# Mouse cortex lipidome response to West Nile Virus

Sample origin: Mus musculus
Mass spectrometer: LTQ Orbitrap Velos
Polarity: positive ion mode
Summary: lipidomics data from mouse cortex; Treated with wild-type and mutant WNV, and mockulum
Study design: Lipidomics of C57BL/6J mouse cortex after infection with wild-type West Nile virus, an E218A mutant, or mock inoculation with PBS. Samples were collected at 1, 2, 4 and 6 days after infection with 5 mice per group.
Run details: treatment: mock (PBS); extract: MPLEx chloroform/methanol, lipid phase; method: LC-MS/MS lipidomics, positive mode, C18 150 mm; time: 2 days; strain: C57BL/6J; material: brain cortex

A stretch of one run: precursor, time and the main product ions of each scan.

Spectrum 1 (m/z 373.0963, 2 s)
DOMINANT, >50%: 287.0057	357.0663 | INTERMEDIATE, 10-50%: 285.0091	286.0091 | MINOR, <10%: 268.9940	270.9761	283.0511	301.0572

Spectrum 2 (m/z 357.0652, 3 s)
DOMINANT, >50%: 287.0059 | INTERMEDIATE, 10-50%: 285.0087	286.0091	357.0663 | MINOR, <10%: 268.9947	270.9747

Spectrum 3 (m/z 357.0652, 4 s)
DOMINANT, >50%: 245.0843	268.9903	357.0600 | INTERMEDIATE, 10-50%: 114.9629	132.9612	227.0825	266.9257	267.9874 | MINOR, <10%: 113.1460	269.9622	287.0805	338.8767	340.1584	341.2083

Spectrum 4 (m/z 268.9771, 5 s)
DOMINANT, >50%: 251.0730 | INTERMEDIATE, 10-50%: 233.1798 | MINOR, <10%: 151.1052	152.9698	171.1433	223.0740	223.9166	227.1313

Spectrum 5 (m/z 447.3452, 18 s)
DOMINANT, >50%: 431.0578 | INTERMEDIATE, 10-50%: 141.0221	289.1025	307.1844 | MINOR, <10%: 85.1113	99.0408

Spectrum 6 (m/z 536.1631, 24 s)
DOMINANT, >50%: 149.0444	281.0502	299.0607 | INTERMEDIATE, 10-50%: 167.0549	221.0837	223.0631	344.9755	359.0273	415.0351 | MINOR, <10%: 239.0939	341.0172

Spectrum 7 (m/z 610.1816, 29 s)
DOMINANT, >50%: 355.0688 | INTERMEDIATE, 10-50%: 149.0445	221.0836	239.0941	281.0504	285.0089	299.0606 | MINOR, <10%: 400.9837	415.0345	418.9960

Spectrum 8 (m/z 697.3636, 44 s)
DOMINANT, >50%: 680.3672 | INTERMEDIATE, 10-50%: 305.3479	339.9333	512.5109	599.6472	610.4847	634.5097	652.6387	679.0975	688.1842 | MINOR, <10%: 515.4001	522.5624	636.8511	655.5916

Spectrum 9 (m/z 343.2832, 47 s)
DOMINANT, >50%: 128.9529	184.8878	326.9842 | INTERMEDIATE, 10-50%: 108.9131	109.9789	110.0116	142.1677	235.9439

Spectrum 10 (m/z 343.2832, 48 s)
DOMINANT, >50%: 119.0724	231.0862	240.1363	243.1355	324.8940 | INTERMEDIATE, 10-50%: 113.9849	163.1290	202.8857	225.0982	284.8074	298.1481	298.9492	315.2435	325.9505

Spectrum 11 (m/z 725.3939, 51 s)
DOMINANT, >50%: 351.4260	706.9800	708.1625 | INTERMEDIATE, 10-50%: 339.9529	540.3817	563.9393	605.9344	627.5756	639.4147	662.8871	680.6569	681.7200	694.6382	717.0563

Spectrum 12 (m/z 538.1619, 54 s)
DOMINANT, >50%: 521.1400 | INTERMEDIATE, 10-50%: 282.9837	505.1479 | MINOR, <10%: 281.0970	282.0417	520.0573

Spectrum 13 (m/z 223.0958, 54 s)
DOMINANT, >50%: 164.9571 | INTERMEDIATE, 10-50%: 128.9535	196.9318 | MINOR, <10%: 113.1075	149.0232	164.9294	182.8934	182.9676	205.1581	207.0318

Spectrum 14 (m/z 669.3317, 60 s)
DOMINANT, >50%: 295.2742	651.2559	652.3090 | INTERMEDIATE, 10-50%: 293.7666	484.4755	563.0211	571.4538	592.9638	606.6704	624.6425	626.6294	632.9090 | MINOR, <10%: 446.1330	625.6311

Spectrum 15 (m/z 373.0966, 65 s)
DOMINANT, >50%: 287.0061	357.0665 | INTERMEDIATE, 10-50%: 187.0956	285.0086	286.0085 | MINOR, <10%: 111.0438	128.9535	268.9942	270.9744

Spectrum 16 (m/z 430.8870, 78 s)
DOMINANT, >50%: 320.8678 | INTERMEDIATE, 10-50%: 208.8460	318.9062 | MINOR, <10%: 210.8477	343.0470

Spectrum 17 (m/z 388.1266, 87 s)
DOMINANT, >50%: 343.0895	343.9248	369.9642	371.1432 | INTERMEDIATE, 10-50%: 301.0311	325.2312 | MINOR, <10%: 163.0144	229.1953	283.3217	302.8705	315.2092	344.7802	354.8992	369.2378

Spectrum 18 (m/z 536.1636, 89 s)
DOMINANT, >50%: 149.0444	281.0503	299.0609 | INTERMEDIATE, 10-50%: 167.0551	221.0837	344.9753	359.0276	415.0353 | MINOR, <10%: 223.0626	239.0931	341.0171

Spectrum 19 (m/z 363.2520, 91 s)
DOMINANT, >50%: 247.0539 | INTERMEDIATE, 10-50%: 99.0600	149.0341	265.0995	344.8628 | MINOR, <10%: 319.0255

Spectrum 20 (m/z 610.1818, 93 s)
DOMINANT, >50%: 355.0688 | INTERMEDIATE, 10-50%: 149.0443	221.0836	239.0941	281.0505	285.0088	299.0609 | MINOR, <10%: 167.0553	344.9744	400.9824	415.0342	418.9937

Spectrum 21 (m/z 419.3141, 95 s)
DOMINANT, >50%: 127.0848	275.1070	293.1869 | INTERMEDIATE, 10-50%: 148.9541	401.0406	401.9792 | MINOR, <10%: 167.0490

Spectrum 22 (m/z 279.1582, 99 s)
DOMINANT, >50%: 205.0718 | INTERMEDIATE, 10-50%: 149.0243	261.1493 | MINOR, <10%: 167.0400

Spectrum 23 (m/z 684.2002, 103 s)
DOMINANT, >50%: 149.0446	341.0171	359.0278 | INTERMEDIATE, 10-50%: 167.0544	221.0831	225.0422	239.0939	281.0492	285.0090	299.0615	355.0675	400.9857 | MINOR, <10%: 91.0570	419.7505

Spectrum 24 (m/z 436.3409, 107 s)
DOMINANT, >50%: 98.9839 | INTERMEDIATE, 10-50%: 128.9525	210.9495	212.9453 | MINOR, <10%: 95.8539	222.0285	223.1018	257.8078	286.0729	358.4258	391.3819	413.8982

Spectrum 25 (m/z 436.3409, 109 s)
DOMINANT, >50%: 391.2201 | INTERMEDIATE, 10-50%: 323.9215	324.9307 | MINOR, <10%: 322.8812

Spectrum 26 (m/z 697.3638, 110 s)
DOMINANT, >50%: 323.3928 | INTERMEDIATE, 10-50%: 305.2793	340.0548	512.4774	599.5726	621.2742	634.7799	639.3806	652.9363	679.0726	680.1578 | MINOR, <10%: 496.2209	635.6360	669.9225

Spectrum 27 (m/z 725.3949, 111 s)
DOMINANT, >50%: 340.0941	351.3022	680.4291	706.8226 | INTERMEDIATE, 10-50%: 333.2939	352.2341	540.5374	582.6451	627.7438	662.8157	704.0671	707.6687	708.6311	717.0935

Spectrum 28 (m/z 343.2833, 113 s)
DOMINANT, >50%: 231.1703	324.9415 | INTERMEDIATE, 10-50%: 101.1155	119.0674	225.0139	240.1659	243.1257	298.3357	306.9785	326.0671 | MINOR, <10%: 142.9990	273.2693	299.1874	301.8397

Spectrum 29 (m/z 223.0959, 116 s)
DOMINANT, >50%: 164.9572 | INTERMEDIATE, 10-50%: 128.9531	164.9285	196.9319	209.0105 | MINOR, <10%: 106.9047	121.1010	170.9237	182.8937	182.9678	205.1920	214.9841

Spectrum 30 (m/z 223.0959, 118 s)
DOMINANT, >50%: 177.0173 | INTERMEDIATE, 10-50%: 195.1898	205.1511	207.1299 | MINOR, <10%: 163.1297	178.9362	182.1894
